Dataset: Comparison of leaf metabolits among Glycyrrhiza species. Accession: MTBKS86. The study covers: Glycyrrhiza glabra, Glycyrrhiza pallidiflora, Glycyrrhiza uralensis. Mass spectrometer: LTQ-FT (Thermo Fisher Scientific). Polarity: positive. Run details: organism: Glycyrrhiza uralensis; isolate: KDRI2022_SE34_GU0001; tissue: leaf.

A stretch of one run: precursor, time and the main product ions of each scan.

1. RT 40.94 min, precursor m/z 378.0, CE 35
M/Z	norm. int.
310.1	1000

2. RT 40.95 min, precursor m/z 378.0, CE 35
M/Z	norm. int.
309.9	1000

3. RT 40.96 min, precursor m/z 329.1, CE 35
M/Z	norm. int.
207.1	292
273.1	86
283.2	247
293.2	78
311.1	1000

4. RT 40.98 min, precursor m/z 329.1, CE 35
M/Z	norm. int.
207.1	337
273.1	95
283.1	257
293.3	80
311.1	1000

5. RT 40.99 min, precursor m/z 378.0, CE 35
M/Z	norm. int.
310.0	1000

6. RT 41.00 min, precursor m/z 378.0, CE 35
M/Z	norm. int.
310.0	1000

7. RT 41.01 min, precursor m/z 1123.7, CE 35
M/Z	norm. int.
863.6	24
994.6	78
1037.6	39
1065.6	1000
1066.7	34
1095.6	32
1105.7	241

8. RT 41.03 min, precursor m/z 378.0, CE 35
M/Z	norm. int.
309.9	1000

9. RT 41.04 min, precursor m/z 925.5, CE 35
M/Z	norm. int.
347.2	21
405.2	34
469.3	132
535.3	49
631.3	1000
632.3	25
697.4	577
763.4	167
855.4	60

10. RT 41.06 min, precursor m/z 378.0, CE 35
M/Z	norm. int.
310.0	1000

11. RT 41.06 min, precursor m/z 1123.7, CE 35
M/Z	norm. int.
863.5	24
994.6	75
1037.7	40
1065.6	1000
1066.6	33
1095.7	35
1105.7	253

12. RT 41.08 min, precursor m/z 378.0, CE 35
M/Z	norm. int.
309.9	1000

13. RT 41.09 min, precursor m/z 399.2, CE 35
M/Z	norm. int.
271.1	112
325.2	293
343.2	1000
369.1	23
381.2	398

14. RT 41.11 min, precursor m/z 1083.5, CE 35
M/Z	norm. int.
469.3	233
485.7	237
663.2	590
664.0	381
680.9	250
713.5	415
757.4	346
772.6	377
791.2	235
792.2	355
817.3	595
826.5	367
827.6	392
831.2	252
881.5	228
915.4	290
921.7	388
954.2	462
993.8	361
1019.8	231
1025.7	391
1037.5	317
1047.2	479
1051.4	440
1054.9	338
1055.7	396
1065.6	1000
1066.7	653

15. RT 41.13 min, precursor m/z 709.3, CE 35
M/Z	norm. int.
301.3	108
373.1	156
385.3	124
429.3	127
455.3	109
465.2	369
481.2	278
485.3	162
495.2	282
496.3	137
524.3	242
537.3	208
539.3	106
551.3	125
565.3	1000
579.4	523
580.4	321
593.3	110
607.4	493
608.3	316
621.3	147
625.4	149
635.4	143
647.5	138
649.4	344
663.3	549
691.3	590
692.4	145

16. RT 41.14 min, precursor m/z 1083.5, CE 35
M/Z	norm. int.
355.1	287
370.2	307
372.1	339
427.4	345
485.3	625
507.5	318
646.6	286
774.2	219
836.9	273
838.6	322
864.5	206
874.3	215
881.9	251
883.5	301
899.6	225
907.5	279
909.6	296
913.2	361
1011.5	458
1012.6	1000
1013.7	316
1027.7	484
1037.4	811
1038.3	258
1055.7	759
1065.6	485
1066.5	219
1083.8	218

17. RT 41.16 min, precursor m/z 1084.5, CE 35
M/Z	norm. int.
325.2	694
360.0	737
485.2	428
540.4	351
630.5	347
645.1	354
673.3	230
691.6	252
753.5	237
772.5	530
814.3	212
829.7	389
880.7	658
901.7	289
922.4	315
966.6	504
979.4	227
1016.8	258
1024.6	357
1026.8	257
1029.2	505
1038.5	721
1040.9	483
1048.1	549
1051.9	222
1055.7	582
1065.5	224
1066.5	1000

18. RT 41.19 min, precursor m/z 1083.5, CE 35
M/Z	norm. int.
324.3	520
362.5	242
372.4	267
464.5	174
485.5	264
566.5	112
598.3	292
599.3	372
688.7	282
755.7	663
791.5	251
795.7	325
826.8	194
863.8	421
867.7	286
899.6	218
911.4	370
921.4	1000
922.5	224
935.5	326
947.8	152
955.4	134
959.5	156
993.5	205
1012.7	191
1039.7	581
1065.1	732
1065.8	326

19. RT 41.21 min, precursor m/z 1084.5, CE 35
M/Z	norm. int.
376.0	234
378.2	319
387.2	215
486.4	294
599.4	214
605.7	315
611.4	232
627.3	234
669.5	218
670.7	362
731.3	481
792.7	227
815.3	380
841.4	355
873.4	382
875.7	233
899.4	245
922.6	504
934.1	332
955.5	222
997.8	325
1013.3	317
1021.5	408
1037.5	489
1049.2	233
1066.1	492
1066.9	1000
1067.8	225

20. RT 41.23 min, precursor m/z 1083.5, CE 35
M/Z	norm. int.
326.4	669
378.1	736
387.3	411
457.2	538
485.4	1000
534.7	516
657.4	576
671.6	569
677.4	426
680.3	755
695.5	567
713.7	815
773.6	404
791.4	904
835.8	446
895.8	743
919.4	533
949.2	728
958.8	529
966.5	454
979.5	596
984.6	583
993.5	572
1012.7	380
1023.8	889
1047.2	895
1065.6	689
1066.6	854

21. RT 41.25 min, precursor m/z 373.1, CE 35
M/Z	norm. int.
317.0	1000

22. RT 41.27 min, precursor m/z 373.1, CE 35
M/Z	norm. int.
317.1	1000

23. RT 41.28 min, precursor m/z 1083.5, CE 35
M/Z	norm. int.
396.4	305
466.2	332
483.3	286
501.3	808
507.3	401
595.1	465
613.4	972
647.5	411
685.0	308
697.5	377
711.3	292
713.4	372
754.4	878
779.8	535
789.3	612
855.6	272
909.0	330
913.2	614
941.8	344
954.3	371
970.1	397
1009.3	391
1012.4	1000
1014.6	651
1025.7	737
1037.8	649
1065.5	821
1066.7	550

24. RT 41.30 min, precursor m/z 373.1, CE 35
M/Z	norm. int.
317.0	1000

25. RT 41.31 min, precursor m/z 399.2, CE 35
M/Z	norm. int.
271.1	69
307.2	34
313.2	36
325.1	236
327.2	807
331.2	100
343.2	398
381.2	1000

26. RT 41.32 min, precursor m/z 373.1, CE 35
M/Z	norm. int.
317.1	1000

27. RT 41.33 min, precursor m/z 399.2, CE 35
M/Z	norm. int.
271.2	50
307.2	31
313.3	53
325.2	309
327.2	681
331.1	93
343.1	344
381.2	1000

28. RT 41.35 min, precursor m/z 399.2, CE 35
M/Z	norm. int.
271.2	47
307.2	30
313.2	66
325.2	320
327.2	560
331.1	88
343.1	298
363.3	21
381.2	1000

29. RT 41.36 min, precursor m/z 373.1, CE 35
M/Z	norm. int.
317.0	1000

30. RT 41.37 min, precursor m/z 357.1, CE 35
M/Z	norm. int.
163.0	159
165.0	82
221.1	51
301.1	1000
339.1	22

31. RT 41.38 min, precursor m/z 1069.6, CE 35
M/Z	norm. int.
597.4	91
614.5	90
621.4	90
731.3	1000
741.4	357
743.5	170
747.6	139
748.4	125
782.5	82
860.7	92
867.5	103
873.5	110
907.6	145
922.9	141
925.5	182
939.7	100
940.7	134
941.5	82
950.7	122
958.0	121
971.5	175
998.5	279
999.2	160
1007.8	170
1023.7	176
1037.5	105
1041.7	105
1051.3	481

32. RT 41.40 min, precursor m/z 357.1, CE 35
M/Z	norm. int.
163.1	172
165.1	79
221.2	55
301.1	1000
339.1	23

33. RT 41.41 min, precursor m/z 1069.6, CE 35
M/Z	norm. int.
475.3	88
569.3	125
629.3	79
633.3	213
641.1	254
712.4	86
731.5	1000
741.5	691
748.3	171
809.6	88
822.5	126
857.2	76
907.5	192
938.3	80
940.4	378
943.3	89
957.2	171
961.4	135
983.5	79
993.6	132
995.2	118
997.8	132
1023.6	219
1033.5	101
1035.4	100
1037.7	113
1040.4	79
1051.4	512

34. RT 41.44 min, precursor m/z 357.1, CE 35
M/Z	norm. int.
163.1	165
165.0	91
221.1	50
301.2	1000

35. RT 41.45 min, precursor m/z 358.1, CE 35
M/Z	norm. int.
163.1	210
164.1	104
165.1	108
166.1	36
221.1	58
222.2	43
301.2	715
302.1	1000
340.2	25

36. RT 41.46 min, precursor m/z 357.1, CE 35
M/Z	norm. int.
145.1	21
163.1	167
165.1	94
221.2	56
301.1	1000
339.2	21

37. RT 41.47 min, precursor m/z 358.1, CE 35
M/Z	norm. int.
163.1	172
164.1	92
165.1	87
166.1	49
221.0	43
222.2	37
301.1	515
302.2	1000
340.2	20

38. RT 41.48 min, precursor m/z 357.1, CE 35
M/Z	norm. int.
163.1	156
165.1	82
221.2	49
301.1	1000

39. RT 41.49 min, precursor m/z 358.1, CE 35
M/Z	norm. int.
145.0	26
163.1	260
164.1	84
165.0	130
166.1	36
191.0	23
221.1	74
222.2	41
283.1	22
301.2	1000
302.1	872
340.1	22

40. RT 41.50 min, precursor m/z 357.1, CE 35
M/Z	norm. int.
163.0	173
165.0	82
221.1	59
301.1	1000
339.2	21

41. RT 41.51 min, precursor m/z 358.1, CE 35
M/Z	norm. int.
163.1	176
164.1	94
165.1	91
166.1	40
221.1	43
222.2	41
301.1	527
302.1	1000
340.2	23

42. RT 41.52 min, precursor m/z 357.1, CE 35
M/Z	norm. int.
163.0	159
165.0	84
221.1	51
301.1	1000

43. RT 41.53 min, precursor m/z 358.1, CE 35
M/Z	norm. int.
163.1	124
164.1	88
165.1	88
166.0	38
221.1	38
222.2	37
301.1	343
302.1	1000
340.1	25

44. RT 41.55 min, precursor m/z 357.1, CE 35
M/Z	norm. int.
163.1	170
165.1	76
221.1	56
301.1	1000

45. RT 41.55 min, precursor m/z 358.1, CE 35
M/Z	norm. int.
163.1	166
164.1	93
165.1	90
166.0	45
221.1	39
222.1	44
301.1	499
302.1	1000
340.2	25

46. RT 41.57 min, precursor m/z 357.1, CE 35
M/Z	norm. int.
163.0	164
165.1	80
221.2	57
301.1	1000
339.2	23

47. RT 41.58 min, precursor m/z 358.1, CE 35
M/Z	norm. int.
145.0	24
163.0	265
164.1	88
165.1	137
166.1	37
191.1	24
221.1	78
222.1	39
301.1	1000
302.1	906
340.2	23

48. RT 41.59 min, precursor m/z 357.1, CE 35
M/Z	norm. int.
163.1	173
165.0	80
221.1	55
301.1	1000
339.1	26

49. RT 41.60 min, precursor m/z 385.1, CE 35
M/Z	norm. int.
153.1	121
187.1	74
189.1	57
195.1	128
201.2	31
217.1	132
227.1	37
233.2	27
259.1	128
283.1	100
297.1	28
299.2	21
307.2	26
311.2	488
313.1	32
317.1	865
325.2	161
329.1	1000
335.1	121
343.2	41
353.1	653
367.2	46

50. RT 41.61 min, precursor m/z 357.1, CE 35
M/Z	norm. int.
163.0	162
165.0	83
221.2	55
301.1	1000
339.2	25

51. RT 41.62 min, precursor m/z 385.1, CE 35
M/Z	norm. int.
153.1	133
187.2	76
189.1	64
195.0	122
201.1	38
217.0	153
227.2	43
259.2	132
283.1	96
297.1	25
301.1	21
311.1	491
313.2	36
317.1	841
325.2	145
329.1	1000
335.2	117
343.1	45
353.2	644
367.2	40
